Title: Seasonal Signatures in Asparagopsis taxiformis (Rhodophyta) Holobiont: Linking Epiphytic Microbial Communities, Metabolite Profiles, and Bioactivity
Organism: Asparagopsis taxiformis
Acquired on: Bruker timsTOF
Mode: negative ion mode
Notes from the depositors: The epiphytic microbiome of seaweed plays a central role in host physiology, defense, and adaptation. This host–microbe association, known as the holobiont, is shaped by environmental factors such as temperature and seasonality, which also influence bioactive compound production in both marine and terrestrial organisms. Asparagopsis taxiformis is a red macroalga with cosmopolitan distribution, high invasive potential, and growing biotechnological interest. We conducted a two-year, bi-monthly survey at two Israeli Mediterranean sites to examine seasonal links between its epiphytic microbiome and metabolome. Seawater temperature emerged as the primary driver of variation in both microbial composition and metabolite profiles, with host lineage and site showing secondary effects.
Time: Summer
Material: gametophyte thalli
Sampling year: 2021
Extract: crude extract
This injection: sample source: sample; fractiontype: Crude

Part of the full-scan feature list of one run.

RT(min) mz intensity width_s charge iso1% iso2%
10.05 639.574 8.6e3 11 - - -
10.05 379.261 7.0e3 9 - - -
10.05 365.247 6.0e3 11 - - -
10.05 555.266 4.1e3 129 1 53 -
10.05 783.670 3.1e3 9 1 69 -
10.05 705.593 2.4e3 39 - - -
10.05 361.254 2.1e3 15 - - -
10.05 633.474 1.6e3 21 - - -
10.05 820.312 1.4e3 13 - - -
10.05 527.310 1.3e3 9 - - -
10.08 645.512 3.3e3 32 - - -
10.08 660.488 1.6e3 13 - - -
10.08 587.237 1.3e3 22 - - -
10.11 361.207 5.2e3 9 - - -
10.11 632.490 4.8e3 8 - - -
10.11 363.204 4.1e3 9 - - -
10.11 702.301 2.6e3 53 - - -
10.11 720.317 2.0e3 21 - - -
10.11 628.496 1.8e3 11 - - -
10.11 716.318 1.7e3 9 - - -
10.11 170.885 1.5e3 36 - - -
10.11 407.147 1.5e3 21 - - -
10.11 519.257 1.2e3 17 - - -
10.14 162.982 4.9e3 9 - - -
10.14 313.078 4.5e3 9 - - -
10.14 690.251 2.3e3 25 - - -
10.14 445.353 1.4e3 13 - - -
10.17 729.517 9.8e3 15 1 44 -
10.17 503.373 6.3e3 8 - - -
10.17 682.508 3.9e3 8 - - -
10.17 239.060 3.5e3 28 - - -
10.17 846.592 3.1e3 8 - - -
10.17 786.571 3.1e3 9 - - -
10.17 165.041 2.7e3 13 - - -
10.17 832.577 2.3e3 8 - - -
10.17 583.882 1.5e3 9 - - -
10.17 714.304 1.4e3 15 - - -
10.20 581.357 9.4e3 118 - - -
10.20 491.372 9.2e3 8 - - -
10.20 377.294 6.7e3 83 - - -
10.20 569.171 6.5e3 8 - - -
10.20 813.478 5.5e3 8 - - -
10.20 341.004 5.4e3 15 - - -
10.20 689.486 3.2e3 13 - - -
10.20 700.289 3.1e3 38 - - -
10.20 881.357 2.9e3 9 - - -
10.20 615.466 2.0e3 13 - - -
10.20 691.490 2.0e3 11 - - -
10.20 103.004 1.7e3 17 - - -
10.24 587.470 9.9e3 8 1 40 -
10.24 686.501 8.6e3 11 - - -
10.24 589.485 8.4e3 6 - - -
10.24 669.497 6.8e3 23 - - -
10.24 767.530 5.6e3 15 1 58 -
10.24 824.507 4.0e3 9 - - -
10.24 800.553 2.4e3 8 - - -
10.24 801.571 1.9e3 68 - - -
10.27 911.564 9.9e3 9 1 55 -
10.27 885.547 7.4e3 8 1 49 -
10.27 441.262 6.1e3 51 1 38 -
10.27 774.491 5.7e3 8 - - -
10.27 523.392 5.4e3 114 - - -
10.27 538.447 4.9e3 26 1 39 -
10.27 363.185 3.8e3 97 - - -
10.27 392.311 3.5e3 92 - - -
10.27 406.288 3.4e3 71 - - -
10.27 807.528 2.9e3 11 - - -
10.27 550.446 1.8e3 9 - - -
10.30 720.294 6.9e3 9 1 31 -
10.30 643.461 3.8e3 11 - - -
10.30 328.285 3.6e3 11 - - -
10.30 931.367 3.0e3 40 - - -
10.30 734.309 2.7e3 8 - - -
10.30 614.358 1.5e3 11 - - -
10.33 421.832 9.2e3 6 2 50 -
10.33 697.406 7.9e3 9 1 48 -
10.33 663.487 7.6e3 110 - - -
10.33 489.379 2.0e3 77 - - -
10.33 359.014 1.9e3 11 - - -
10.33 736.288 1.9e3 8 - - -
10.33 327.273 1.7e3 15 - - -
10.33 221.154 1.4e3 17 - - -
10.33 520.303 1.3e3 13 - - -
10.33 688.385 1.2e3 17 - - -
10.33 461.350 1.2e3 25 - - -
10.36 827.551 6.5e3 8 1 55 -
10.36 531.444 4.0e3 8 - - -
10.36 989.367 2.8e3 13 - - -
10.36 783.274 2.8e3 8 - - -
10.36 948.777 2.1e3 68 - - -
10.36 755.564 1.9e3 9 - - -
10.36 975.350 1.8e3 9 - - -
10.36 411.257 1.7e3 41 - - -
10.39 632.459 7.9e3 11 1 42 -
10.39 658.506 3.9e3 8 - - -
10.39 800.507 2.4e3 11 1 65 -
10.39 493.334 2.4e3 28 - - -
10.39 965.322 2.1e3 9 - - -
10.39 477.324 1.4e3 9 - - -
10.43 655.421 7.2e3 9 - - -
10.43 435.125 7.1e3 8 - - -
10.43 140.938 6.0e3 11 - - -
10.43 696.523 4.8e3 9 - - -
10.43 737.401 4.2e3 8 - - -
10.43 605.470 3.1e3 28 - - -
10.43 815.585 2.6e3 72 1 50 -
10.43 771.512 2.2e3 21 - - -
10.43 526.312 1.9e3 62 - - -
10.43 523.334 1.8e3 82 - - -
10.43 623.403 1.4e3 19 - - -
10.46 779.494 8.6e3 11 1 41 -
10.46 631.460 7.2e3 17 - - -
10.46 138.939 6.0e3 15 - - -
10.46 663.363 6.0e3 8 - - -
10.46 770.489 4.6e3 69 - - -
10.46 755.446 3.4e3 11 - - -
10.46 735.521 2.7e3 41 - - -
10.46 681.410 2.4e3 13 - - -
10.46 347.296 1.9e3 15 - - -
10.46 603.357 1.9e3 9 - - -
10.46 378.295 1.6e3 28 - - -
10.49 365.264 5.4e3 47 1 31 -
10.49 461.361 2.6e3 9 - - -
10.49 607.371 2.0e3 98 - - -
10.52 847.559 9.4e3 8 1 49 -
10.52 647.455 8.0e3 9 1 47 -
10.52 443.844 5.3e3 11 2 63 -
10.52 755.528 3.8e3 55 - - -
10.52 835.558 2.5e3 13 - - -
10.52 735.490 2.1e3 13 - - -
10.52 680.496 1.6e3 17 - - -
10.55 719.511 1.0e4 13 1 45 -
10.55 736.288 8.6e3 8 - - -
10.55 709.484 6.5e3 19 1 48 48
10.55 684.523 6.4e3 8 - - -
10.55 344.280 5.7e3 21 - - -
10.55 750.303 5.4e3 9 - - -
10.55 715.538 3.2e3 50 1 55 -
10.55 680.276 3.1e3 94 - - -
10.55 827.507 2.9e3 23 - - -
10.55 838.528 2.1e3 9 - - -
10.55 614.445 2.0e3 9 - - -
10.55 674.508 2.0e3 11 - - -
10.58 417.339 9.9e3 59 1 32 -
10.58 865.462 5.9e3 11 1 40 78
10.58 734.505 5.3e3 23 - - -
10.58 705.506 5.3e3 13 - - -
10.58 931.454 4.8e3 8 - - -
10.58 477.358 4.5e3 11 - - -
10.58 409.011 3.7e3 25 - - -
10.58 611.382 3.6e3 98 - - -
10.58 905.440 3.1e3 11 - - -
10.58 103.004 2.8e3 51 - - -
10.58 613.382 2.7e3 9 - - -
10.58 598.274 2.7e3 26 - - -
10.58 927.466 2.6e3 15 - - -
10.58 615.367 2.6e3 51 - - -
10.58 596.386 2.6e3 64 - - -
10.58 367.261 2.5e3 45 - - -
10.58 345.282 2.4e3 84 - - -
10.58 406.287 1.6e3 11 - - -
10.58 420.152 1.5e3 17 - - -
10.58 352.204 1.5e3 88 - - -
10.61 759.517 7.8e3 11 - - -
10.61 731.532 5.9e3 30 1 44 -
10.61 791.532 3.5e3 25 1 44 -
10.61 851.549 3.5e3 25 - - -
10.61 871.570 3.3e3 8 - - -
10.61 679.396 3.2e3 11 - - -
10.61 837.536 2.3e3 25 - - -
10.61 339.236 1.8e3 176 - - -
10.61 621.351 1.7e3 13 - - -
10.65 328.285 1.0e4 11 - - -
10.65 661.471 8.6e3 8 - - -
10.65 991.381 6.5e3 15 1 64 45
10.65 967.336 5.7e3 15 1 50 70
10.65 710.263 5.4e3 11 - - -
10.65 977.366 4.8e3 13 1 50 47
10.65 664.489 3.6e3 114 - - -
10.65 703.536 3.2e3 21 - - -
10.65 582.358 3.0e3 118 - - -
10.65 836.562 2.1e3 17 - - -
10.68 422.839 9.8e3 9 - - -
10.68 624.953 7.7e3 6 - - -
10.68 682.332 7.3e3 19 1 34 -
10.68 804.538 5.3e3 8 - - -
10.68 536.352 5.0e3 66 - - -
10.68 876.537 4.9e3 8 - - -
10.68 756.527 3.9e3 11 - - -
10.68 144.965 2.0e3 105 - - -
10.68 473.279 1.9e3 15 - - -
10.71 662.326 8.4e3 13 1 36 -
10.71 632.456 7.8e3 9 - - -
10.71 623.451 4.9e3 8 - - -
10.71 729.430 3.8e3 8 - - -
10.71 631.495 3.0e3 21 - - -
10.71 947.775 2.8e3 98 - - -
10.71 806.527 2.8e3 21 1 79 -
10.71 653.358 2.1e3 89 - - -
10.71 172.941 1.8e3 34 - - -
10.74 711.421 3.9e3 11 - - -
10.74 708.248 3.4e3 9 - - -
10.74 833.675 3.1e3 103 - - -
10.74 873.573 2.9e3 15 - - -
10.74 549.421 2.8e3 123 - - -
10.74 487.363 2.3e3 87 - - -
10.77 665.496 6.4e3 11 - - -
10.77 481.303 4.5e3 25 - - -
10.77 726.258 3.2e3 21 - - -
10.77 717.571 3.1e3 70 - - -
10.77 367.161 3.0e3 169 - - -
10.77 692.272 2.4e3 8 - - -
10.80 435.847 8.2e3 9 2 54 -
10.80 638.499 7.8e3 6 - - -
10.80 495.322 5.5e3 11 - - -
10.80 534.176 4.1e3 8 - - -
10.80 633.285 3.5e3 51 - - -
10.80 397.333 3.2e3 8 - - -
10.80 1175.774 2.4e3 13 1 78 -
10.80 907.459 2.3e3 13 - - -
10.80 695.391 2.1e3 15 - - -
10.80 743.454 1.8e3 9 - - -
10.80 540.328 1.7e3 32 - - -
10.83 931.418 9.2e3 13 1 54 48
10.83 366.165 4.8e3 164 - - -
10.83 553.311 4.1e3 70 - - -
10.83 555.309 4.0e3 72 - - -
10.83 693.507 3.8e3 8 - - -
10.83 631.288 3.4e3 53 - - -
10.83 797.533 3.0e3 9 - - -
10.83 808.278 2.8e3 46 - - -
10.83 727.415 2.4e3 13 - - -
10.83 172.958 2.2e3 39 - - -
10.83 433.263 2.1e3 81 - - -
10.83 612.384 2.1e3 96 - - -
10.83 773.632 2.0e3 35 - - -
10.83 691.519 1.8e3 82 - - -
10.87 529.462 1.0e4 42 1 40 -
10.87 909.389 9.8e3 11 1 49 51
10.87 681.411 8.6e3 11 1 40 26
10.87 613.328 4.5e3 65 - - -
10.87 562.440 3.7e3 63 - - -
10.90 501.415 8.2e3 72 1 42 -
10.90 645.511 5.0e3 64 - - -
10.90 669.409 4.4e3 15 - - -
10.90 725.438 4.1e3 23 - - -
10.90 539.390 3.1e3 58 - - -
10.90 469.404 2.4e3 17 - - -
10.90 445.353 2.2e3 15 - - -
10.90 341.003 2.2e3 11 - - -
10.90 561.382 2.0e3 9 - - -
10.90 591.431 1.9e3 57 - - -
10.90 379.262 1.5e3 17 - - -
10.93 241.074 9.6e3 85 - - -
10.93 795.561 7.2e3 19 1 47 -
10.93 359.014 5.8e3 11 - - -
10.93 590.478 5.2e3 8 - - -
10.93 833.523 5.1e3 13 - - -
10.93 626.454 4.7e3 8 - - -
10.93 403.324 3.9e3 116 - - -
10.93 489.254 3.5e3 8 - - -
10.93 571.326 3.5e3 63 - - -
10.93 479.304 3.4e3 100 - - -
10.93 365.218 3.0e3 94 - - -
10.93 332.287 2.9e3 66 - - -
10.93 290.775 2.8e3 38 - - -
10.93 717.610 2.7e3 84 - - -
10.93 357.319 2.3e3 55 - - -
10.93 486.272 2.1e3 54 - - -
10.93 569.282 2.0e3 110 - - -
10.93 459.348 1.9e3 11 - - -
10.93 325.184 1.9e3 13 - - -
10.93 731.626 1.9e3 31 - - -
10.93 718.572 1.8e3 30 - - -
10.96 161.100 9.7e3 51 - - -
10.96 655.456 8.5e3 60 1 50 -
10.96 654.460 8.3e3 58 - - -
10.96 561.437 7.4e3 64 - - -
10.96 585.358 6.9e3 75 - - -
10.96 776.508 6.6e3 8 - - -
10.96 647.305 6.0e3 60 - - -
10.96 461.362 5.8e3 9 - - -
10.96 419.151 5.2e3 76 - - -
10.96 881.540 5.0e3 8 - - -
10.96 657.333 4.7e3 66 - - -
10.96 665.510 4.3e3 11 - - -
10.96 539.326 3.7e3 91 - - -
10.96 531.371 3.4e3 107 - - -
10.96 570.330 3.1e3 61 - - -
10.96 165.041 3.1e3 11 - - -
10.96 425.184 2.6e3 69 - - -
10.96 625.396 2.6e3 76 - - -
10.96 692.579 2.5e3 86 - - -
10.96 737.468 2.4e3 71 - - -
10.96 145.032 2.1e3 47 - - -
10.96 629.367 2.1e3 54 - - -
10.96 609.351 1.9e3 13 - - -
10.96 339.236 1.7e3 37 - - -
10.99 677.448 9.8e3 62 1 59 36
10.99 705.588 8.2e3 62 1 39 -
10.99 597.367 7.6e3 115 1 45 -
10.99 729.624 6.9e3 63 - - -
10.99 672.273 6.8e3 9 - - -
10.99 550.384 5.8e3 103 - - -
10.99 644.574 5.6e3 64 - - -
10.99 828.538 5.1e3 13 - - -
10.99 671.349 3.5e3 68 - - -
10.99 299.044 3.4e3 114 - - -
10.99 515.281 3.4e3 67 - - -
10.99 196.910 3.2e3 63 - - -
10.99 174.841 3.1e3 62 - - -
10.99 170.845 3.1e3 55 - - -
10.99 723.426 2.8e3 30 - - -
10.99 409.405 2.1e3 28 - - -
10.99 537.350 2.1e3 84 - - -
10.99 763.575 2.0e3 91 - - -
10.99 793.543 1.9e3 13 - - -
10.99 693.454 1.7e3 14 - - -
10.99 339.200 1.6e3 27 - - -
11.02 279.812 9.8e3 44 - - -
11.02 817.509 9.2e3 19 1 47 -
11.02 951.573 8.8e3 8 - - -
11.02 383.353 8.5e3 15 1 30 -
11.02 640.302 8.1e3 9 1 36 -
11.02 716.611 6.9e3 81 - - -
11.02 731.440 6.2e3 15 1 47 39
11.02 807.480 6.0e3 19 1 54 51
11.02 189.874 5.6e3 44 - - -
11.02 724.536 5.3e3 11 1 60 -
11.02 485.270 5.2e3 64 - - -
11.02 479.372 4.9e3 9 - - -
11.02 476.275 4.9e3 11 - - -
11.02 172.843 4.8e3 65 - - -
11.02 913.581 4.6e3 8 - - -
11.02 182.988 4.6e3 176 - - -
11.02 784.557 4.3e3 7 - - -
11.02 556.302 3.6e3 9 - - -
11.02 723.454 3.1e3 114 1 68 -
11.02 405.036 2.9e3 7 - - -
11.02 141.017 2.8e3 25 - - -
11.02 588.440 2.8e3 8 - - -
11.02 211.921 2.7e3 42 - - -
11.02 130.944 2.6e3 32 - - -
11.02 719.548 2.6e3 57 - - -
11.02 237.098 2.6e3 117 - - -
11.02 659.378 2.2e3 60 - - -
11.02 128.933 2.1e3 36 - - -
11.02 948.777 1.9e3 21 - - -
11.02 755.427 1.9e3 23 - - -
11.02 661.577 1.7e3 17 - - -
11.05 831.673 8.8e3 106 - - -
11.05 691.396 7.4e3 6 - - -
11.05 569.328 6.9e3 60 - - -
11.05 537.394 6.9e3 67 1 43 -
11.05 445.239 6.1e3 78 1 34 -
11.05 875.589 5.8e3 7 - - -
11.05 253.093 5.7e3 74 - - -
11.05 466.330 4.7e3 9 - - -
11.05 760.512 4.6e3 9 - - -
11.05 221.067 4.5e3 89 - - -
11.05 496.281 4.5e3 9 - - -
11.05 116.928 4.2e3 34 - - -
11.05 873.455 3.7e3 23 1 50 -
11.05 909.428 3.5e3 21 - - -
11.05 788.671 3.3e3 79 - - -
11.05 457.861 3.2e3 12 2 74 -
11.05 100.934 3.1e3 44 - - -
11.05 759.616 2.9e3 69 1 62 -
11.05 443.141 2.5e3 88 - - -
11.05 907.433 2.4e3 23 - - -
11.05 771.492 2.2e3 53 - - -
11.05 127.002 2.0e3 23 - - -
11.05 357.246 2.0e3 27 - - -
11.05 753.546 1.7e3 17 - - -
11.05 614.329 1.7e3 68 - - -
11.05 661.374 1.7e3 13 - - -
11.05 310.807 1.7e3 21 - - -
11.05 787.555 1.6e3 11 - - -
11.05 572.327 1.5e3 14 - - -
11.09 288.778 7.8e3 40 - - -
11.09 662.327 7.0e3 11 1 36 -
11.09 624.520 6.7e3 6 - - -
11.09 487.268 2.9e3 58 - - -
11.09 198.839 2.6e3 36 - - -
11.09 993.396 2.6e3 15 - - -
11.09 658.335 2.4e3 63 - - -
11.09 969.352 2.4e3 21 - - -
11.09 867.462 2.2e3 23 - - -
11.09 733.527 2.2e3 37 - - -
11.09 381.373 2.2e3 30 - - -
11.09 334.725 2.1e3 11 - - -
11.09 779.582 2.0e3 25 - - -
11.09 878.468 2.0e3 21 - - -
11.09 332.728 1.9e3 11 - - -
11.09 574.498 1.9e3 11 - - -
11.09 650.306 1.9e3 23 - - -
11.09 172.883 1.8e3 19 - - -
11.09 469.286 1.7e3 22 - - -
11.09 623.403 1.4e3 9 - - -
11.12 757.465 9.5e3 12 1 51 35
